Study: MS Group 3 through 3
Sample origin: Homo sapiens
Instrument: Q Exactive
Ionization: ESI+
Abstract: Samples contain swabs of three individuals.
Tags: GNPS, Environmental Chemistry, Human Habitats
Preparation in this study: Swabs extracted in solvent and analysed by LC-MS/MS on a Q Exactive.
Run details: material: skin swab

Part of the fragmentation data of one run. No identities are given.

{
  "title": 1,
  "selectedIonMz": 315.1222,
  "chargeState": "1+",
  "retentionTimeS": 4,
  "masses": [105.0351, 149.0597, 150.0634],
  "heights": [18, 100, 13]
}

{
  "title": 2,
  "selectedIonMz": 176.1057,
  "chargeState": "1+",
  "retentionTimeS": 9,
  "masses": [82.0532, 83.0614, 87.0454, 88.0221, 93.0460, 94.0540, 95.0617, 108.0698, 121.1024, 131.0865, 134.0715, 135.0792, 136.0643, 149.0249, 149.0974, 153.0913, 161.0838, 176.1058],
  "heights": [46, 5, 15, 26, 12, 21, 15, 20, 5, 5, 50, 100, 5, 5, 6, 5, 7, 82]
}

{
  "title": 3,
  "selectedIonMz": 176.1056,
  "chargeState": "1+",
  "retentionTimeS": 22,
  "masses": [82.0532, 83.0619, 86.0250, 87.0453, 88.0230, 93.0463, 94.0530, 95.0618, 108.0699, 120.0573, 131.0868, 134.0731, 135.0792, 136.0851, 149.0963, 153.0907, 161.0837, 176.1057],
  "heights": [40, 10, 3, 8, 10, 13, 24, 14, 24, 8, 3, 52, 100, 4, 3, 4, 6, 73]
}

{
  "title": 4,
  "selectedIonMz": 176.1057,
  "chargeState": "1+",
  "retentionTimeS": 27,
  "masses": [82.0539, 83.0615, 87.0453, 88.0221, 93.0461, 94.0541, 95.0618, 105.0715, 108.0697, 120.0567, 121.0665, 133.0665, 133.1030, 134.0716, 135.0793, 149.0972, 161.0832, 176.1057],
  "heights": [32, 9, 7, 34, 10, 31, 27, 5, 26, 6, 7, 5, 7, 44, 100, 5, 9, 86]
}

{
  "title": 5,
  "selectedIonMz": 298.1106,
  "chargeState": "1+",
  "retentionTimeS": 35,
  "masses": [110.0716, 120.0810, 121.0414, 123.0572, 136.0758, 139.0520, 152.0567, 153.0617, 161.0184, 165.0569, 166.0744, 166.0884, 234.1133, 239.0935, 252.1704, 262.1073, 280.1176, 281.1142],
  "heights": [5, 15, 5, 4, 4, 9, 100, 5, 4, 3, 20, 11, 7, 5, 6, 5, 9, 4]
}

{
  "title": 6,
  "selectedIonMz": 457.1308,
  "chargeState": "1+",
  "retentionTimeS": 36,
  "masses": [86.0977, 110.0731, 116.0717, 120.0810, 121.0858, 140.0702, 156.0791, 166.0863, 167.0921, 167.1198, 210.0505, 231.0760, 241.1086, 251.1022, 317.0894, 335.7232, 342.0678, 457.1312],
  "heights": [2, 5, 2, 32, 2, 12, 10, 30, 2, 1, 7, 1, 2, 2, 2, 1, 1, 100]
}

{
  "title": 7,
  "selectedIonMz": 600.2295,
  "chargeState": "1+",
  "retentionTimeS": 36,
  "masses": [120.0810, 121.0858, 131.0503, 149.0610, 166.0864, 167.0921, 210.0536],
  "heights": [100, 8, 2, 3, 93, 10, 7]
}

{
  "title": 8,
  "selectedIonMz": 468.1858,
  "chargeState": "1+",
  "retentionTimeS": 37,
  "masses": [110.0724, 120.0810, 121.0858, 136.0769, 139.0520, 140.0695, 149.0609, 166.0863, 167.0921, 209.0943, 210.0506, 217.1071],
  "heights": [2, 100, 10, 2, 3, 3, 2, 85, 10, 2, 11, 3]
}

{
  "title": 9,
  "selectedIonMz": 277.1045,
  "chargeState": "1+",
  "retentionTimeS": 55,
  "masses": [83.0502, 85.0295, 86.0979, 99.0816, 109.0661, 116.0722, 120.0820, 121.0411, 136.0773, 139.0521, 149.0253, 185.1093, 189.1250, 203.0229, 221.0353, 231.1128, 236.9635, 259.1184],
  "heights": [19, 18, 49, 33, 18, 58, 22, 51, 45, 58, 100, 46, 20, 81, 28, 75, 17, 67]
}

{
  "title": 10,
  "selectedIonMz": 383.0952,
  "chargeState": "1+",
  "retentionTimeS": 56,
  "masses": [110.0729, 120.0740, 120.0823, 136.0765, 139.0519, 140.0700, 156.0435, 165.0911, 181.0742, 183.1016, 185.0448, 191.0313, 203.0246, 221.0446, 252.0759, 294.1840, 338.1763, 383.0947],
  "heights": [11, 4, 19, 4, 4, 83, 5, 3, 11, 12, 20, 4, 4, 12, 5, 3, 4, 100]
}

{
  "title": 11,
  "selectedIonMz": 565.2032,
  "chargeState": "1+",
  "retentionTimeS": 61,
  "masses": [146.0599, 159.0934, 188.0705, 189.0739, 205.0970, 206.1034],
  "heights": [23, 2, 100, 15, 33, 4]
}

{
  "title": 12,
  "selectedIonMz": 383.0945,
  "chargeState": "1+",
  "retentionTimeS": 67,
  "masses": [110.0724, 114.0924, 120.0824, 136.0766, 139.0516, 140.0681, 166.0876, 181.0724, 181.0860, 185.0421, 188.0726, 213.1992, 221.0419, 225.1121, 235.1129, 249.0626, 323.1554, 383.0942],
  "heights": [1, 1, 3, 1, 1, 26, 2, 1, 1, 19, 1, 1, 16, 2, 1, 1, 1, 100]
}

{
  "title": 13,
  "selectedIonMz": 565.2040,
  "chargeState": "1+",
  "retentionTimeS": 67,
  "masses": [144.0827, 146.0600, 147.0645, 159.0941, 188.0466, 188.0706, 189.0740, 205.0972, 206.1037],
  "heights": [3, 18, 2, 3, 3, 100, 14, 29, 4]
}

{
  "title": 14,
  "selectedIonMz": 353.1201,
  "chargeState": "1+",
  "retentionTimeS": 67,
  "masses": [110.0658, 110.0729, 116.0718, 120.0824, 136.0768, 139.0509, 139.1133, 140.0698, 143.1198, 156.0790, 156.1407, 163.0390, 181.0735, 216.0569, 221.1681, 294.1848, 295.1211, 353.1206],
  "heights": [2, 10, 2, 11, 6, 4, 8, 5, 6, 11, 8, 47, 3, 3, 10, 3, 3, 100]
}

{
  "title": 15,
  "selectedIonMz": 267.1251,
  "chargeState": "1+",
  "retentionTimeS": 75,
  "masses": [97.0662, 99.0455, 109.0662, 113.9640, 123.0818, 131.9755, 136.0630, 139.0522, 207.0677, 207.1024, 208.1028, 209.0604, 209.0814, 209.1201, 224.1294, 245.0106, 249.0908, 249.1250],
  "heights": [13, 34, 25, 56, 25, 12, 13, 31, 13, 100, 22, 29, 64, 20, 26, 100, 13, 47]
}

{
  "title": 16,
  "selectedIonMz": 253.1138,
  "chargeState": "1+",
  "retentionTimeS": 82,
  "masses": [95.0504, 95.0869, 97.0661, 99.0446, 109.0661, 110.0715, 123.0821, 135.0821, 136.0757, 156.0771, 193.0835, 194.0870, 208.0964, 235.1129],
  "heights": [2, 2, 2, 3, 2, 4, 3, 2, 15, 3, 100, 14, 7, 3]
}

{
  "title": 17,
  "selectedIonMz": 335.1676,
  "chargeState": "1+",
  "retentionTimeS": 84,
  "masses": [86.0977, 93.0711, 99.0457, 109.0660, 121.0409, 127.0411, 139.0519, 153.0925, 155.1076, 319.1324, 335.1673],
  "heights": [1, 1, 4, 1, 1, 1, 1, 1, 1, 2, 100]
}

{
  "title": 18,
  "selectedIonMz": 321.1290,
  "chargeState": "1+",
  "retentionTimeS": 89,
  "masses": [84.9610, 86.0614, 86.0977, 87.0454, 89.0607, 99.0452, 109.0661, 120.0823, 121.0411, 161.0210, 185.0423, 188.0594, 203.0553, 280.1761, 299.0966, 303.1408, 304.1504, 305.1179],
  "heights": [9, 11, 10, 11, 6, 8, 8, 14, 13, 17, 24, 14, 11, 23, 12, 100, 12, 17]
}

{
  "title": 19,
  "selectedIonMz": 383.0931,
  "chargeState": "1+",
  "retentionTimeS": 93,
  "masses": [102.0560, 107.0865, 110.0722, 120.0824, 126.0563, 136.0519, 139.0408, 139.0519, 140.0680, 156.0784, 166.0875, 171.0780, 183.1153, 185.0437, 220.0734, 221.0817, 234.1270, 252.1343],
  "heights": [7, 8, 8, 30, 8, 7, 8, 20, 80, 9, 19, 8, 30, 8, 15, 31, 23, 100]
}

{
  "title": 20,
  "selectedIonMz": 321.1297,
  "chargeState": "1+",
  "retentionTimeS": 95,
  "masses": [84.9608, 86.0612, 86.0978, 87.0456, 99.0449, 109.0663, 121.0415, 129.1037, 139.0401, 139.0519, 223.1355, 265.1078, 280.1751, 299.0960, 303.1411, 304.1518, 305.1172, 305.1431],
  "heights": [5, 5, 12, 16, 5, 10, 13, 5, 9, 11, 6, 5, 18, 10, 100, 12, 17, 12]
}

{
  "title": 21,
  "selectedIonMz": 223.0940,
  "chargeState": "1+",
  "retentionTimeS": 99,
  "masses": [95.0496, 97.0651, 99.0445, 107.0869, 109.0650, 111.0807, 121.0651, 121.1013, 123.0806, 139.0756, 149.0961, 165.0910, 182.0813, 205.0870, 205.1255, 207.1003, 207.1378, 223.0940],
  "heights": [2, 2, 3, 1, 2, 1, 2, 1, 2, 1, 2, 2, 3, 2, 1, 3, 2, 100]
}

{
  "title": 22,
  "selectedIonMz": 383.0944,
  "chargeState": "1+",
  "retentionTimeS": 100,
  "masses": [110.0728, 121.0411, 123.1182, 136.0774, 139.0406, 139.0517, 140.0704, 171.1039, 183.1133, 215.0311, 233.0416, 246.9950, 252.1366, 280.1695, 323.1528, 338.2138, 344.0036, 383.0941],
  "heights": [4, 3, 3, 4, 4, 4, 4, 3, 9, 12, 11, 2, 2, 3, 4, 3, 5, 100]
}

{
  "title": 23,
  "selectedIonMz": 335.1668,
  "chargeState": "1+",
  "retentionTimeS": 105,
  "masses": [86.0968, 120.0809, 137.0598, 303.1411, 304.1446, 319.1287, 335.1671],
  "heights": [2, 3, 3, 100, 19, 5, 50]
}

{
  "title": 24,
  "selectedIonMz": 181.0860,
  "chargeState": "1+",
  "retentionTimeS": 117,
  "masses": [93.0704, 95.0496, 95.0860, 97.0652, 99.0445, 107.0859, 111.0820, 113.9639, 121.0650, 121.1014, 123.0443, 123.0806, 125.0599, 135.0805, 137.0961, 163.0752, 165.0910, 181.0884],
  "heights": [36, 44, 22, 33, 51, 18, 16, 20, 20, 16, 16, 45, 36, 55, 25, 100, 35, 67]
}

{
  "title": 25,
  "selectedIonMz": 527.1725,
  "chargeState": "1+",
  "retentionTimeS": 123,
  "masses": [86.0978, 140.0682, 185.0449, 220.0702, 221.0813, 267.0883, 267.1249, 267.1597, 283.1511, 284.1595, 329.0847, 383.1303, 393.2162, 425.1481, 465.1723, 466.1848, 467.1490, 527.1733],
  "heights": [4, 7, 4, 6, 5, 3, 3, 2, 12, 2, 11, 4, 2, 2, 10, 3, 5, 100]
}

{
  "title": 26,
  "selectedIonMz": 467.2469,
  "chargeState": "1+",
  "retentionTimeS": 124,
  "masses": [86.0978, 107.0507, 121.0412, 135.0820, 163.0752, 167.0703, 168.0759, 195.1018, 209.0833, 211.0988, 213.1120, 214.1159, 232.0705, 259.0827, 287.1489, 288.1570, 438.1565, 467.2462],
  "heights": [1, 1, 1, 1, 2, 4, 1, 2, 1, 1, 6, 2, 3, 1, 2, 1, 1, 100]
}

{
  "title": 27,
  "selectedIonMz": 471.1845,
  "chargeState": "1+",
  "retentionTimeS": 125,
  "masses": [86.0969, 95.0117, 112.0145, 113.0212, 140.0695, 185.0448, 201.0370, 203.0520, 219.0622, 234.0861, 235.0914, 259.0785, 277.1047, 309.1357, 440.1644, 441.1719, 442.1837, 471.1832],
  "heights": [2, 1, 1, 2, 1, 3, 2, 2, 2, 17, 3, 5, 3, 1, 2, 4, 1, 100]
}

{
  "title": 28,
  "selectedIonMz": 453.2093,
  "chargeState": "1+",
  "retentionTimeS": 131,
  "masses": [84.0819, 86.0977, 89.0610, 95.0504, 99.0453, 120.0813, 121.0409, 123.0453, 139.0403, 139.0517, 181.0514, 215.1421, 273.0796, 394.2144, 395.2214, 412.2607, 435.2258, 453.2096],
  "heights": [1, 1, 1, 1, 1, 1, 1, 1, 1, 2, 1, 2, 1, 2, 1, 1, 2, 100]
}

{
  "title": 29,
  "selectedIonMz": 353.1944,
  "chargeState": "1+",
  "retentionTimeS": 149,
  "masses": [95.0498, 99.0445, 107.0859, 109.0651, 121.0397, 123.0806, 125.0965, 135.0806, 139.0519, 153.0913, 165.0547, 165.0910, 293.1770, 295.1636, 335.1901, 336.1819, 337.1740, 353.1937],
  "heights": [3, 5, 3, 5, 4, 4, 4, 3, 3, 3, 3, 3, 5, 4, 4, 4, 4, 100]
}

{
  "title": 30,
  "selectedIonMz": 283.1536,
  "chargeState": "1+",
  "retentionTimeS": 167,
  "masses": [81.0705, 85.0653, 93.0704, 95.0497, 95.0860, 97.0653, 99.0445, 107.0858, 109.0651, 123.0806, 125.0599, 137.0961, 165.0910, 183.1017, 207.1016, 261.0419, 265.1443, 283.1513],
  "heights": [9, 13, 12, 8, 13, 14, 70, 9, 10, 12, 15, 12, 24, 38, 9, 20, 8, 100]
}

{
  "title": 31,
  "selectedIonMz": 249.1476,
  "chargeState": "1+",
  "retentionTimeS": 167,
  "masses": [93.0704, 95.0860, 99.0445, 107.0859, 109.0651, 111.0808, 123.0806, 131.0873, 133.1013, 145.1012, 149.0964, 159.0805, 163.1116, 187.0755, 189.1274, 191.1059, 231.1375, 249.1510],
  "heights": [23, 19, 18, 19, 22, 17, 23, 23, 23, 19, 18, 26, 20, 23, 24, 33, 18, 100]
}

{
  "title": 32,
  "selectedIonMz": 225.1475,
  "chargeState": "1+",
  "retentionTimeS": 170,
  "masses": [93.0703, 95.0496, 99.0445, 107.0859, 109.0651, 109.1015, 119.0858, 121.1013, 123.0807, 125.0962, 133.1013, 137.0961, 149.0960, 151.1118, 167.1066, 207.1379, 209.1568, 225.1462],
  "heights": [17, 18, 38, 19, 15, 27, 16, 19, 25, 19, 19, 28, 28, 18, 29, 84, 16, 100]
}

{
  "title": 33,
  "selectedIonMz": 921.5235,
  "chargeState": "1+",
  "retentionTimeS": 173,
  "masses": [921.5234],
  "heights": [100]
}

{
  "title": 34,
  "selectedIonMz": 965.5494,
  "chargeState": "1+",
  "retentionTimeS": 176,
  "masses": [291.1342, 965.5496],
  "heights": [1, 100]
}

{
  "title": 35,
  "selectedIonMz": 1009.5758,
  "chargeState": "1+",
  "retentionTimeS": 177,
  "masses": [1009.5758],
  "heights": [100]
}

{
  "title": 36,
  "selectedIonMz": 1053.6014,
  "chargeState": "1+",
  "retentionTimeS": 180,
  "masses": [1053.6019],
  "heights": [100]
}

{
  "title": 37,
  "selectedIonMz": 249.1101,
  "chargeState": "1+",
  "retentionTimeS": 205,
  "masses": [81.0705, 93.0704, 95.0506, 95.0860, 99.0444, 105.0702, 107.0859, 109.0651, 109.1015, 121.0650, 121.1014, 123.0807, 131.0858, 133.1012, 145.1011, 173.0961, 189.1275, 249.1140],
  "heights": [8, 8, 5, 8, 6, 6, 7, 6, 6, 5, 6, 7, 6, 7, 6, 6, 5, 100]
}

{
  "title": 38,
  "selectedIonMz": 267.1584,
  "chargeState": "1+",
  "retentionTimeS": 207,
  "masses": [81.0705, 93.0703, 95.0860, 99.0444, 101.0601, 107.0859, 109.0651, 109.1015, 119.0857, 121.1014, 123.0806, 137.0961, 165.0909, 183.1015, 191.1067, 249.1522, 249.1887, 267.1619],
  "heights": [67, 71, 90, 57, 49, 69, 45, 49, 56, 70, 63, 87, 49, 81, 49, 58, 75, 100]
}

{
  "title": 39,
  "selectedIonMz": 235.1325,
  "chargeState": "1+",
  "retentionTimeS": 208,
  "masses": [81.0704, 93.0704, 95.0859, 105.0702, 107.0859, 109.0650, 109.1015, 111.0808, 119.0858, 121.1013, 125.0962, 147.1168, 171.1167, 175.0753, 189.1667, 217.1225, 217.1621, 235.1311],
  "heights": [42, 41, 42, 34, 72, 31, 38, 30, 36, 29, 31, 71, 34, 29, 31, 35, 33, 100]
}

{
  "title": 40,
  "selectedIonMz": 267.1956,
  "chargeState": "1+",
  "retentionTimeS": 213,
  "masses": [81.0705, 93.0703, 95.0860, 97.0652, 99.0445, 105.0703, 107.0858, 109.0651, 109.1015, 111.0808, 119.0857, 121.1013, 123.0806, 125.0962, 137.0978, 249.1525, 249.1886, 267.1995],
  "heights": [89, 75, 100, 47, 50, 49, 84, 49, 59, 53, 51, 70, 67, 62, 59, 51, 87, 87]
}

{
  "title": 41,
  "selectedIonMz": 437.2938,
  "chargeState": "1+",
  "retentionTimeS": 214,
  "masses": [81.0706, 93.0703, 95.0496, 95.0861, 99.0444, 105.0701, 107.0857, 109.0651, 119.0858, 121.1016, 123.0429, 123.0806, 125.0962, 135.0805, 153.0910, 195.0627, 419.2837, 437.2916],
  "heights": [2, 3, 2, 2, 2, 2, 3, 3, 2, 2, 2, 2, 3, 2, 2, 2, 4, 100]
}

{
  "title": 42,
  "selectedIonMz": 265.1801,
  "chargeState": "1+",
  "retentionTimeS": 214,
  "masses": [81.0704, 93.0703, 95.0860, 99.0445, 107.0859, 109.1015, 111.0807, 119.0872, 121.1014, 123.0806, 137.0961, 145.1011, 149.0961, 173.0596, 187.1480, 229.1588, 247.1690, 249.1887],
  "heights": [68, 56, 100, 44, 57, 45, 60, 46, 52, 54, 85, 55, 42, 60, 65, 57, 96, 48]
}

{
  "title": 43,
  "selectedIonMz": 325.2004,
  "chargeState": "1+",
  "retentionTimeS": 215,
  "masses": [76.0400, 81.0705, 93.0704, 95.0860, 97.0653, 99.0445, 107.0858, 109.0651, 109.1015, 119.0858, 121.0649, 121.1014, 123.0806, 133.1012, 137.0597, 163.1116, 251.2003, 325.1975],
  "heights": [21, 37, 29, 41, 24, 33, 34, 26, 30, 22, 26, 25, 24, 22, 29, 35, 34, 100]
}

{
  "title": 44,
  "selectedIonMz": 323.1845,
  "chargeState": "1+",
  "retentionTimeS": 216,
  "masses": [81.0705, 93.0703, 95.0506, 95.0860, 97.0652, 99.0445, 107.0859, 109.0651, 111.0807, 121.0650, 123.0806, 125.0964, 135.0807, 149.0981, 153.0910, 289.1850, 305.1799, 323.1825],
  "heights": [5, 6, 5, 6, 6, 8, 7, 6, 5, 7, 7, 5, 7, 5, 5, 5, 5, 100]
}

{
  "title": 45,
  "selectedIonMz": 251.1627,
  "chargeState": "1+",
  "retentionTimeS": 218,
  "masses": [81.0705, 85.0653, 93.0703, 95.0860, 105.0702, 107.0859, 109.0651, 109.1014, 111.0443, 111.0808, 123.0806, 125.0962, 133.1012, 151.1117, 169.1222, 175.1116, 233.1531, 251.1621],
  "heights": [8, 11, 20, 9, 7, 8, 7, 7, 11, 8, 12, 9, 18, 13, 19, 9, 12, 100]
}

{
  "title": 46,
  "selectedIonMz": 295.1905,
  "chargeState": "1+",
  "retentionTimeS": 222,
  "masses": [81.0705, 93.0704, 95.0860, 99.0445, 107.0859, 109.0651, 109.1014, 119.0857, 121.1013, 123.0806, 125.0962, 127.0755, 133.0666, 149.0962, 153.0911, 167.1068, 209.1170, 295.1937],
  "heights": [67, 84, 84, 65, 97, 78, 51, 58, 56, 70, 96, 64, 52, 52, 58, 55, 66, 100]
}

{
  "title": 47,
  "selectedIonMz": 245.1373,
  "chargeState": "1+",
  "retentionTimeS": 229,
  "masses": [79.0550, 81.0705, 83.0861, 93.0714, 95.0860, 97.1016, 107.0859, 124.0873, 125.0962, 126.0996, 135.0807, 171.1018, 180.1746, 189.1121, 190.1186, 226.1801, 227.1310, 227.1830],
  "heights": [11, 20, 26, 9, 9, 89, 29, 18, 100, 12, 10, 17, 10, 88, 10, 34, 11, 12]
}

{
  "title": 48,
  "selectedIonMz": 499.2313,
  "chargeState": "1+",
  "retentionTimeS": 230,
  "masses": [89.0616, 93.0718, 95.0511, 95.0874, 99.0459, 107.0873, 109.0666, 117.0564, 117.0927, 123.0806, 125.0963, 137.0596, 149.0961, 209.1167, 255.1197, 261.1096, 262.1131, 271.0960],
  "heights": [4, 3, 4, 4, 7, 5, 4, 4, 4, 4, 7, 8, 4, 4, 4, 100, 17, 5]
}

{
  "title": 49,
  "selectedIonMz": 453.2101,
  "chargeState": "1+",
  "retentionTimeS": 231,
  "masses": [81.0704, 83.0497, 93.0704, 95.0495, 95.0860, 99.0456, 107.0859, 109.0651, 109.1016, 111.0821, 119.0872, 121.1014, 123.0438, 123.0806, 125.0962, 165.0927, 209.0782, 315.1283],
  "heights": [67, 52, 72, 67, 66, 82, 100, 89, 54, 51, 56, 56, 71, 66, 84, 57, 79, 57]
}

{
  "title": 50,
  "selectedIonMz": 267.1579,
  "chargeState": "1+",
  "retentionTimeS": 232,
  "masses": [81.0704, 93.0704, 95.0860, 99.0445, 105.0702, 107.0858, 109.1016, 119.0857, 121.1014, 123.0805, 125.0962, 133.1013, 147.1168, 149.0961, 209.1203, 249.1483, 249.1847, 267.1564],
  "heights": [17, 12, 18, 12, 8, 14, 13, 9, 12, 16, 9, 10, 10, 9, 12, 11, 12, 100]
}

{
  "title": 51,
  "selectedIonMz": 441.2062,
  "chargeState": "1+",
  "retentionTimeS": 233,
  "masses": [81.0705, 83.0497, 93.0714, 95.0496, 95.0861, 99.0445, 107.0859, 109.0651, 109.1027, 111.0821, 121.1029, 123.0806, 125.0963, 133.1014, 135.0805, 153.0912, 291.1232, 441.2081],
  "heights": [6, 6, 7, 7, 9, 9, 10, 6, 6, 5, 6, 6, 10, 6, 5, 6, 6, 100]
}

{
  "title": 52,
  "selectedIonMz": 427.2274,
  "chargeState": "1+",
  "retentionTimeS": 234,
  "masses": [81.0705, 83.0497, 93.0713, 95.0860, 97.1016, 99.0445, 107.0859, 109.0651, 109.1028, 121.1017, 123.0807, 123.1170, 125.0962, 143.0959, 149.0960, 202.1075, 327.7019, 427.2281],
  "heights": [16, 11, 11, 13, 10, 19, 16, 12, 10, 11, 11, 16, 20, 20, 10, 20, 11, 100]
}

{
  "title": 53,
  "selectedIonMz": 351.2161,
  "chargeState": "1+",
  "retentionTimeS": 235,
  "masses": [81.0705, 93.0704, 95.0496, 95.0859, 99.0444, 107.0860, 109.0650, 119.0858, 121.1016, 123.0805, 125.0962, 133.1015, 137.0963, 149.0960, 165.0908, 209.1171, 333.2113, 351.2204],
  "heights": [8, 11, 7, 9, 12, 10, 10, 9, 8, 10, 10, 8, 6, 8, 8, 7, 9, 100]
}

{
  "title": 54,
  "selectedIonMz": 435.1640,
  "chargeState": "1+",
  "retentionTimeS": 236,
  "masses": [93.0704, 95.0860, 99.0445, 107.0860, 109.0651, 125.0977, 127.0756, 135.0805, 149.0597, 153.0930, 167.0702, 201.1120, 209.0803, 293.1361, 377.1555, 377.2310, 401.2176, 435.1639],
  "heights": [5, 3, 4, 4, 4, 5, 3, 3, 4, 4, 5, 7, 4, 4, 4, 3, 5, 100]
}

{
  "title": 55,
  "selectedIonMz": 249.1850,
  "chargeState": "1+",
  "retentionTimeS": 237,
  "masses": [81.0704, 93.0704, 95.0860, 99.0808, 105.0702, 107.0859, 109.1015, 113.0964, 119.0857, 121.1028, 123.0806, 133.1014, 135.1168, 145.1011, 147.1169, 163.1117, 231.1742, 249.1888],
  "heights": [62, 60, 56, 38, 40, 51, 43, 41, 49, 49, 94, 56, 47, 66, 48, 98, 46, 100]
}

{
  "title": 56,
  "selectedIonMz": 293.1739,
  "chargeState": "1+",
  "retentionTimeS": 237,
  "masses": [81.0705, 93.0714, 95.0860, 99.0445, 99.0809, 105.0714, 107.0859, 109.0651, 109.1016, 119.0857, 121.1029, 123.0807, 125.0614, 127.1119, 133.1030, 147.1169, 149.0962, 293.1774],
  "heights": [31, 33, 39, 40, 41, 29, 39, 23, 27, 29, 27, 39, 23, 26, 31, 25, 28, 100]
}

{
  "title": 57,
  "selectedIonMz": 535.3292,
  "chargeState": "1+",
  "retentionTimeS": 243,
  "masses": [89.0602, 93.0704, 95.0859, 99.0443, 107.0859, 111.0807, 123.0804, 125.0962, 137.0598, 173.0821, 227.1268, 335.1825, 393.2258, 401.2183, 419.2460, 477.2856, 517.3210, 535.3282],
  "heights": [6, 4, 4, 4, 5, 4, 4, 9, 6, 4, 4, 5, 4, 4, 4, 4, 4, 100]
}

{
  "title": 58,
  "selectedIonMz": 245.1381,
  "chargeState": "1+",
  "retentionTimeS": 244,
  "masses": [79.0549, 81.0713, 83.0870, 93.0713, 97.0654, 97.1016, 107.0859, 109.1014, 115.0757, 124.0871, 125.0962, 126.1011, 135.0807, 153.0931, 171.1016, 189.1121, 190.1186, 227.1310],
  "heights": [9, 13, 25, 8, 12, 81, 24, 12, 28, 30, 100, 11, 10, 11, 17, 81, 9, 18]
}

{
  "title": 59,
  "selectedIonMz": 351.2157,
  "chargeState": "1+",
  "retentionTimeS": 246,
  "masses": [81.0705, 93.0704, 95.0860, 97.0651, 99.0445, 105.0702, 107.0858, 109.0652, 109.1015, 119.0857, 121.1014, 123.0805, 125.0962, 149.0962, 151.1118, 167.1089, 333.2117, 351.2140],
  "heights": [4, 4, 5, 3, 4, 2, 5, 3, 3, 2, 2, 4, 3, 3, 2, 3, 3, 100]
}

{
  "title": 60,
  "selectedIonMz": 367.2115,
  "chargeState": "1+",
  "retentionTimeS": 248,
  "masses": [81.0705, 93.0704, 95.0496, 95.0861, 99.0445, 107.0859, 109.0652, 109.1016, 111.0808, 119.0871, 121.1014, 123.0806, 125.0963, 133.1031, 135.0804, 205.1227, 349.2008, 367.2160],
  "heights": [23, 25, 19, 30, 39, 30, 26, 21, 22, 18, 21, 22, 25, 19, 17, 17, 20, 100]
}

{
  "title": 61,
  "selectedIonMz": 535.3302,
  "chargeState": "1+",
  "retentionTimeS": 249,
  "masses": [89.0602, 93.0704, 95.0859, 99.0443, 107.0860, 123.0805, 125.0962, 137.0597, 149.0962, 184.0734, 227.1272, 309.1675, 335.1863, 379.2094, 393.2264, 419.2436, 477.2852, 535.3283],
  "heights": [6, 5, 5, 5, 6, 4, 9, 6, 4, 5, 6, 5, 6, 4, 6, 7, 7, 100]
}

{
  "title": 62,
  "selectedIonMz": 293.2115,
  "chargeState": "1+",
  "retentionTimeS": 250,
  "masses": [81.0705, 93.0703, 95.0496, 95.0860, 99.0445, 99.0808, 107.0858, 109.1014, 119.0858, 121.1013, 123.0806, 125.0977, 127.1118, 133.1012, 149.0961, 151.1117, 275.2049, 293.2156],
  "heights": [46, 66, 49, 54, 36, 38, 50, 37, 37, 39, 39, 39, 41, 37, 41, 72, 38, 100]
}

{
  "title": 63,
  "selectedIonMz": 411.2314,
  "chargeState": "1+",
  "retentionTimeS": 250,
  "masses": [81.0704, 93.0703, 95.0506, 95.0860, 97.0653, 99.0444, 107.0858, 109.0651, 109.1014, 119.0857, 121.1013, 123.0806, 125.0962, 133.1029, 149.0961, 183.1015, 240.1591, 411.2360],
  "heights": [20, 19, 14, 20, 14, 21, 26, 17, 17, 13, 16, 20, 27, 14, 12, 13, 17, 100]
}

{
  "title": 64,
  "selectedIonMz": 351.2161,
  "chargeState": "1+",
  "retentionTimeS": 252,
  "masses": [81.0704, 93.0704, 95.0506, 95.0860, 99.0445, 107.0859, 109.0650, 109.1015, 111.0809, 119.0870, 121.1014, 123.0807, 125.0963, 133.1012, 149.0961, 165.0911, 333.2128, 351.2144],
  "heights": [8, 12, 6, 10, 11, 11, 8, 8, 6, 7, 8, 9, 7, 7, 6, 6, 6, 100]
}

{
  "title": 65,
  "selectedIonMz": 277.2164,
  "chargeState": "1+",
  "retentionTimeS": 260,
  "masses": [81.0705, 91.0547, 93.0704, 95.0860, 105.0702, 107.0495, 107.0859, 109.1015, 117.0702, 121.1013, 131.0493, 132.0571, 135.1169, 171.1379, 177.1636, 233.1327, 237.0908, 277.2202],
  "heights": [54, 43, 38, 63, 53, 37, 46, 33, 41, 54, 100, 60, 35, 56, 31, 53, 31, 56]
}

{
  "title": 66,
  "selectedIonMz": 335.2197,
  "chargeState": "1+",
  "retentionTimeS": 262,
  "masses": [81.0705, 93.0704, 95.0860, 97.1015, 99.0456, 107.0859, 109.0653, 109.1016, 111.0820, 121.1029, 123.0808, 125.0961, 133.1014, 135.0807, 149.0961, 151.1120, 167.1066, 317.2149],
  "heights": [39, 40, 44, 23, 23, 100, 29, 26, 22, 36, 33, 45, 27, 23, 27, 25, 83, 30]
}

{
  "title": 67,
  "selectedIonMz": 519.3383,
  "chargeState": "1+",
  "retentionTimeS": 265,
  "masses": [81.0704, 93.0703, 95.0860, 97.0653, 99.0445, 101.0600, 107.0858, 109.0651, 109.1014, 123.0807, 125.0964, 133.1010, 135.1167, 149.0962, 184.0733, 403.2068, 461.2973, 519.3356],
  "heights": [6, 4, 6, 4, 6, 4, 8, 5, 5, 5, 8, 4, 4, 4, 6, 4, 4, 100]
}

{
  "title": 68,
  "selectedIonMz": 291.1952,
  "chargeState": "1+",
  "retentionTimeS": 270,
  "masses": [81.0704, 93.0703, 95.0860, 99.0809, 107.0858, 119.0872, 121.1013, 123.0806, 125.0961, 135.0804, 135.1170, 137.0962, 145.1031, 149.0981, 151.1117, 163.1119, 273.1851, 275.2050],
  "heights": [64, 100, 73, 48, 74, 51, 73, 54, 47, 55, 47, 44, 50, 57, 50, 47, 76, 65]
}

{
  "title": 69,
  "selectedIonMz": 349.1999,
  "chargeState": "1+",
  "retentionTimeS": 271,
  "masses": [81.0705, 91.0548, 93.0703, 95.0860, 99.0446, 99.0808, 105.0703, 107.0859, 109.0651, 109.1015, 119.0858, 123.0806, 125.0962, 143.0704, 149.0961, 165.0926, 333.2143, 349.1985],
  "heights": [7, 6, 8, 10, 7, 6, 6, 10, 6, 6, 5, 6, 6, 7, 5, 5, 7, 100]
}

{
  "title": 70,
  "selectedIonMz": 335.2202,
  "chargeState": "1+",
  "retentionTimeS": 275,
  "masses": [81.0705, 85.0654, 93.0704, 95.0860, 99.0444, 99.0820, 107.0871, 109.0651, 109.1016, 111.0808, 119.0859, 121.1013, 123.0807, 125.0963, 133.1015, 149.0963, 151.1118, 317.2162],
  "heights": [85, 55, 67, 100, 56, 55, 89, 63, 59, 54, 68, 67, 78, 98, 64, 57, 69, 63]
}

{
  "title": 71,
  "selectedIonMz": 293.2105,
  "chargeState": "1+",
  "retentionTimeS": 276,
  "masses": [79.0548, 81.0705, 93.0704, 95.0496, 95.0859, 105.0702, 107.0494, 107.0859, 109.1015, 111.0444, 119.0872, 121.1013, 125.0962, 133.1029, 147.1167, 149.0961, 151.1117, 275.2003],
  "heights": [30, 50, 42, 40, 48, 37, 34, 75, 39, 37, 34, 38, 41, 41, 33, 58, 44, 100]
}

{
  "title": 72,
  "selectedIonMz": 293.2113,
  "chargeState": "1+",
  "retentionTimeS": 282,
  "masses": [79.0548, 81.0704, 93.0704, 95.0860, 99.0808, 107.0859, 109.1015, 119.0857, 121.1014, 125.0962, 133.1012, 135.1169, 151.1116, 163.1118, 195.1015, 275.2002, 277.2206, 293.2152],
  "heights": [43, 70, 58, 81, 66, 75, 52, 44, 55, 51, 62, 43, 100, 52, 50, 57, 67, 87]
}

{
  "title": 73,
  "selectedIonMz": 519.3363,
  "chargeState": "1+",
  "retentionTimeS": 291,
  "masses": [81.0705, 93.0705, 95.0496, 95.0860, 97.0652, 99.0446, 107.0858, 109.0652, 109.1015, 119.0858, 121.1014, 123.0807, 125.0961, 135.0806, 137.0598, 149.0958, 151.1115, 519.3328],
  "heights": [7, 6, 6, 9, 5, 5, 9, 5, 7, 5, 7, 6, 10, 4, 5, 6, 4, 100]
}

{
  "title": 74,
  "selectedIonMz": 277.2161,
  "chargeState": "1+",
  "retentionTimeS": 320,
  "masses": [79.0548, 81.0341, 81.0705, 93.0704, 95.0496, 95.0860, 105.0703, 107.0859, 109.1015, 119.0858, 121.1014, 133.1012, 135.1169, 147.1168, 149.0233, 151.1117, 179.1431, 235.1691],
  "heights": [41, 30, 100, 82, 38, 81, 34, 61, 47, 29, 47, 36, 42, 32, 31, 57, 30, 44]
}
